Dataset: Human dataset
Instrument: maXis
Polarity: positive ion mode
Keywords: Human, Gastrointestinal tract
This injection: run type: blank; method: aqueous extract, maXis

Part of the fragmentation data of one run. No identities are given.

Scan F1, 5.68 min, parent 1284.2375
MZ: [120.0796,129.1006,136.0744,242.1481,259.1026,277.1179,284.1224,677.8589,716.4417,716.9346,823.5053,889.0317,889.5318,939.5514,996.5770,1047.1051,1047.5968,1104.1470]
intensity: [702,814,770,999,431,416,825,425,440,473,467,464,577,398,438,511,427,464]

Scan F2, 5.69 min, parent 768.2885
MZ: [110.0736,120.0799,129.1005,130.0640,130.1045,136.0752,143.1172,159.0892,183.1453,185.0927,186.1219,207.1096,215.1364,217.1365,243.1212,243.1424,277.1752,626.3591]
intensity: [313,598,999,506,350,599,231,465,281,257,220,218,370,230,225,216,225,225]

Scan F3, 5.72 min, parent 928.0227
MZ: [120.0800,129.1016,130.0639,132.0818,133.0642,136.0736,159.0912,183.1442,185.0926,197.1253,213.0856,235.1040,252.1325,286.1352,340.1254,397.2410,474.2318,812.7647]
intensity: [672,999,568,276,276,848,426,660,647,259,263,377,274,259,324,261,314,331]

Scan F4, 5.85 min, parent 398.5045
MZ: [115.9598,117.9590,131.9745,133.9686,227.9560,238.2281,245.9363,268.9229,271.9270,274.9291,289.9404,301.8595,313.9380,333.9470,336.9888,355.9542,373.9619,393.9672]
intensity: [999,159,159,273,209,108,126,162,178,158,143,120,152,132,111,154,146,108]

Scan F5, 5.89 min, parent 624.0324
MZ: [393.9698,413.9761,415.9705,455.9857,475.9921,477.9884,540.0051,558.0148,622.0293,624.0317]
intensity: [26,21,21,25,30,46,113,34,999,21]

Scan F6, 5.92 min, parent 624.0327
MZ: [393.9690,455.9852,475.9924,477.9873,540.0046,558.0152,622.0291,624.0336]
intensity: [28,27,27,46,116,39,999,20]

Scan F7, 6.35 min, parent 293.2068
MZ: [105.0697,115.9641,117.9597,119.9543,126.9676,132.0983,133.9736,134.9626,135.9690,137.0595,141.0192,167.8528,177.1249,190.1704,228.0462,229.9570,233.9142,254.1481]
intensity: [114,999,543,158,112,117,107,115,129,110,107,105,107,115,110,171,132,127]

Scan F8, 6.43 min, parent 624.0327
MZ: [393.9683,413.9748,415.9713,455.9862,475.9932,477.9880,540.0052,558.0146,622.0284,624.0336]
intensity: [38,22,20,23,26,52,130,49,999,22]

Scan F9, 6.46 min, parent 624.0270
MZ: [393.9658,413.9714,415.9654,455.9820,475.9875,477.9832,540.0007,558.0103,622.0239,624.0276]
intensity: [32,21,21,29,28,48,111,44,999,20]

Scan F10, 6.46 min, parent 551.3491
MZ: [195.1415,198.1436,204.9186,277.2080,295.2595,301.1413,319.1269,323.2471,332.1253,333.9826,336.1767,342.2944,349.8675,351.1700,392.7449,395.1832,413.8926,551.3453]
intensity: [131,127,138,194,149,147,131,209,171,129,129,127,158,129,165,131,129,999]

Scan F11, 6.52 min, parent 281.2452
MZ: [95.0848,107.0880,109.1028,111.1177,114.9687,119.0474,121.0292,139.1082,146.0174,146.9894,149.0228,150.0263,151.0350,153.1228,167.0348,190.8748,220.8752,235.8820]
intensity: [61,54,102,53,55,64,75,57,59,57,999,261,59,52,80,92,52,54]

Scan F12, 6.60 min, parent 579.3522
MZ: [91.0562,169.0198,177.1101,184.0749,199.9468,218.9016,301.1421,302.1426,303.1406,312.9719,329.9851,331.0259,337.1807,345.7685,445.0693,472.7447,499.6672,579.3497]
intensity: [156,107,105,131,129,129,167,131,114,105,116,110,127,114,109,178,118,999]
